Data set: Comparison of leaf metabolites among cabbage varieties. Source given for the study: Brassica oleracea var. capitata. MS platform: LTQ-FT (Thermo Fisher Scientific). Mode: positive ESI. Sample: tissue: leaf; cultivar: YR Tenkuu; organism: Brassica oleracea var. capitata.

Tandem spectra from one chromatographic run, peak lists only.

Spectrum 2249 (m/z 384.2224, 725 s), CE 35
# Weak
366.066	252.738
# Strong
132.115

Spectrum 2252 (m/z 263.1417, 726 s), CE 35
# Weak
86.165
# Strong
132.139

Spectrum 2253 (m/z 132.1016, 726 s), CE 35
# Strong
86.111

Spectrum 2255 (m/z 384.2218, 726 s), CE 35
# Weak
364.058	348.275	338.257	334.207	328.163	323.033	294.244	283.945	266.100	257.135	251.890	237.112	236.236	235.177	233.164	227.274	222.281	207.225	182.058	165.059	155.908	134.145	117.040
# Medium
366.446	343.146	315.798	203.179
# Strong
253.116

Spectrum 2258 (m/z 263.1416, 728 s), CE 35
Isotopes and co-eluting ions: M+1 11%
# Weak
86.279
# Strong
132.125

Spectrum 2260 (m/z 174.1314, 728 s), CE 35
# Weak
163.056	154.919	146.859	145.189	132.977	131.144	130.009	121.066	118.109	115.136	110.018	101.985	96.133	94.958
# Medium
153.862	146.133	132.046
# Strong
157.146	156.089

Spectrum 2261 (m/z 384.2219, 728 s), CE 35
# Weak
252.987
# Strong
132.140

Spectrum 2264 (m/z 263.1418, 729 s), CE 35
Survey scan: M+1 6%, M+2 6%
# Weak
86.236
# Strong
132.128

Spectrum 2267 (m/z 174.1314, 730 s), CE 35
# Weak
154.090	152.952	151.190	149.146	144.134	142.073	138.013	133.074	116.905	95.129	89.014	59.983
# Medium
159.142	146.118	128.167	113.986
# Strong
157.172	130.073

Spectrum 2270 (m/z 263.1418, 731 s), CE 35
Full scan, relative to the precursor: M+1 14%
# Weak
86.232
# Strong
132.116

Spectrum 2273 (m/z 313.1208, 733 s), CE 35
# Weak
165.157
# Strong
182.207

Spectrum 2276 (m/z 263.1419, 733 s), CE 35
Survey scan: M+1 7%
# Weak
86.164
# Strong
132.133

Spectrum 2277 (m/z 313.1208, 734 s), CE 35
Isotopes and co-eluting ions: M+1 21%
# Weak
165.039
# Strong
182.081

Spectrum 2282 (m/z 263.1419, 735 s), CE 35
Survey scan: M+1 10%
# Weak
86.242
# Strong
132.131

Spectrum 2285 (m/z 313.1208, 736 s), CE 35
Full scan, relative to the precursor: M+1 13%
# Weak
165.172
# Strong
182.040

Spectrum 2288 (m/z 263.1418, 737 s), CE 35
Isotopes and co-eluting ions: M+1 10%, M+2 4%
# Weak
86.282
# Strong
132.139

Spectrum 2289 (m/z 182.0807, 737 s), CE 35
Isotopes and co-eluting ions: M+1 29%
# Weak
134.065
# Medium
136.097
# Strong
165.076

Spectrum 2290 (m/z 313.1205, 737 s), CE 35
# Weak
285.177	271.038	247.136	165.171
# Strong
182.085

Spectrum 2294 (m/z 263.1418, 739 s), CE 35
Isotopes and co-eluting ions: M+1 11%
# Weak
248.304	246.972	245.818	243.160	239.824	231.157	227.137	216.268	205.210	203.169	201.118	199.137	195.250	173.008	163.130	162.178	151.151	149.030	135.023	134.017	132.954	120.062	109.127	107.131
# Medium
130.062
# Strong
245.045	221.978	217.114

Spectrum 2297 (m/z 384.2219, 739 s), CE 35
# Weak
367.222	366.040	316.048	252.855
# Strong
132.147

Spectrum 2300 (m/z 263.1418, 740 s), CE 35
# Weak
248.092	247.027	246.114	235.057	227.056	221.984	221.032	219.103	218.263	216.088	208.963	203.120	200.950	183.020	166.115	165.177	163.156	160.828	135.134	114.130	109.131	101.082	95.132
# Strong
245.040	217.054

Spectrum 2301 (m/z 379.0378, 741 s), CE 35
# Weak
261.055
# Medium
310.038
# Strong
310.970

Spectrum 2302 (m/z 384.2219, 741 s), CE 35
# Weak
356.329	328.236	324.887	322.148	294.234	293.092	279.176	266.039	264.208	250.232	213.983	186.831
# Medium
366.942	349.154	338.145	327.131	315.057	314.023	284.000	254.269	252.860	250.973	240.833	237.109	163.123	145.123
# Strong
366.162	315.869

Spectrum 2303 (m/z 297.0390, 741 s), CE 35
# Weak
291.240	283.086	280.270	277.233	272.713	268.728	267.156	261.189	256.118	255.080	251.988	247.302	243.122	241.168	237.257	235.106	232.982	227.290	224.890	222.170	166.064	157.068	155.020	135.893	107.106
# Medium
281.115	251.076
# Strong
279.163

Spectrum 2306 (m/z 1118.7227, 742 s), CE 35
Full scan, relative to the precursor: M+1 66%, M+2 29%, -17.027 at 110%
# Strong
666.273

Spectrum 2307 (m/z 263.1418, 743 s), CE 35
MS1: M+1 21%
# Weak
253.713	247.131	246.100	235.799	234.994	228.232	226.947	222.208	219.047	215.981	207.237	205.004	203.081	201.180	194.020	183.162	173.138	165.989	157.099	149.142	135.903	133.985	108.917
# Strong
245.033	217.045

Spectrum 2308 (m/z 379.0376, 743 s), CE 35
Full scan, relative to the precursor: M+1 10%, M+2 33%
# Medium
310.004
# Strong
310.973

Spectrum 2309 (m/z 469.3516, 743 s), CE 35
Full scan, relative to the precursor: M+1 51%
# Weak
434.112	432.938	427.971	424.267	405.167	403.227	397.901	378.865	374.318	370.903	349.043	340.007	339.052	335.107	307.103	302.893	269.712	265.089	259.109
# Medium
460.347	451.776	423.082	388.823	377.247	364.269	351.181	337.832
# Strong
451.020

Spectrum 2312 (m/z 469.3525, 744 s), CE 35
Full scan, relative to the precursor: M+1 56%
# Weak
451.166	424.907	423.018
# Medium
460.974	459.071	428.186	412.985	392.400	389.169	379.920	378.068	377.209	373.000	365.247	351.191	340.138	338.080	336.982	332.976	324.161	288.304	277.067	237.056	219.146
# Strong
460.364	379.190	306.847	282.060

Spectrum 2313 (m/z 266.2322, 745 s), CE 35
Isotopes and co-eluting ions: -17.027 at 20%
# Weak
250.131	249.203	246.278	242.744	231.233	225.025	224.164	223.055	222.065	220.035	218.196	210.143	207.760	202.945	194.993	193.122	192.091	174.202	167.088	165.996	156.099	118.995	95.068
# Medium
250.996
# Strong
248.211	237.932	236.211	202.091

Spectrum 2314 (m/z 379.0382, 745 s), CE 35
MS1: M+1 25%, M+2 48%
# Medium
310.009
# Strong
310.994

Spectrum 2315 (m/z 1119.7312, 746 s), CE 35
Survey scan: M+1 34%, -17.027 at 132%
# Strong
1030.965	804.439

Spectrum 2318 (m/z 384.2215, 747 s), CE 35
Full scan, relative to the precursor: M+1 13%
# Weak
373.845	367.247	366.409	365.163	355.854	343.109	337.940	334.369	316.041	295.008	293.695	255.135	223.163	217.095	199.014	191.063	157.020	133.127	127.119
# Strong
253.081

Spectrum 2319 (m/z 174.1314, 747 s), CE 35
# Weak
155.031	145.169	142.181	133.090	90.033
# Medium
163.012	157.180	156.101
# Strong
154.013

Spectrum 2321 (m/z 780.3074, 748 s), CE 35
# Weak
761.973	758.104	648.854	631.459	604.754	579.895	556.312	553.258	526.357	517.069	475.085	441.276	439.148	343.153	322.963	309.203	306.829	286.998	274.980	255.045
# Medium
628.148	516.202	459.020	456.967	326.865	284.917
# Strong
364.810	325.183

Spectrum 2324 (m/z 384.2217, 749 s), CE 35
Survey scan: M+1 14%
# Weak
253.027
# Strong
132.117

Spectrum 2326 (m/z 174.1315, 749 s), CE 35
# Weak
145.054	142.157	133.014	132.141	114.139	84.981	83.964
# Medium
161.837	156.175
# Strong
154.141

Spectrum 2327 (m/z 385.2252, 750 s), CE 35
# Weak
369.033	357.124	339.946	339.171	322.020	270.158	267.247	264.263	254.035	253.293
# Strong
132.124

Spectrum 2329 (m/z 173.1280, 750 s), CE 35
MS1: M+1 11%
# Weak
155.166	153.105	150.069	130.139	127.120	117.030
# Strong
156.129

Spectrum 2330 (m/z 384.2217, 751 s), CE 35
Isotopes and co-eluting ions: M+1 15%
# Weak
252.928
# Strong
132.158

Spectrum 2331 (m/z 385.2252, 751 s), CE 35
# Weak
367.242	343.140	339.371	277.105	270.176	253.951	253.108
# Strong
133.119	132.138

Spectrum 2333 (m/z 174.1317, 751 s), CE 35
# Weak
158.096	146.183	142.080	133.145	129.069	128.128
# Medium
157.206	156.054
# Strong
154.134

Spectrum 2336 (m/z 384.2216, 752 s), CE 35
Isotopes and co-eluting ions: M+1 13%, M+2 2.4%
# Weak
253.025
# Strong
132.132

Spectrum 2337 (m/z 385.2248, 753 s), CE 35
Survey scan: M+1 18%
# Weak
358.133	338.838	322.810	270.115	253.895	253.066	231.258	212.147	157.094
# Strong
132.126

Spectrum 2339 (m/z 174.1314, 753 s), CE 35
# Weak
156.138	146.191	145.176	142.132	132.150	128.158	118.081	114.131
# Medium
163.028
# Strong
153.909

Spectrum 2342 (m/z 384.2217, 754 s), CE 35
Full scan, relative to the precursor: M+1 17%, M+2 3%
# Weak
367.301	364.862	347.406	315.956	300.271	293.734	292.124	287.178	269.934	257.271	252.040	230.074	223.037	216.908	213.163	199.198	169.055	163.116	144.970	127.133
# Strong
252.952

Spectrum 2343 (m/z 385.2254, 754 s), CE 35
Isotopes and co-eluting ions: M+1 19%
# Weak
366.931	339.383	317.127	270.088	253.890	231.041	145.168
# Strong
133.147	132.137

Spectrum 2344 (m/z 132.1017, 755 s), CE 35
# Strong
86.152

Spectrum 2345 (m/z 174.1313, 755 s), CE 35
# Weak
162.186	142.155	133.170
# Medium
162.805	157.172	156.082
# Strong
153.917

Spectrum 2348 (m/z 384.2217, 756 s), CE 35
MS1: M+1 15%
# Weak
253.036
# Strong
132.124

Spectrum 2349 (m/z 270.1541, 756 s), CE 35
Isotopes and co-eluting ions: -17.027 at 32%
# Weak
241.856	229.070	227.179	204.134	155.163	137.102
# Strong
253.079
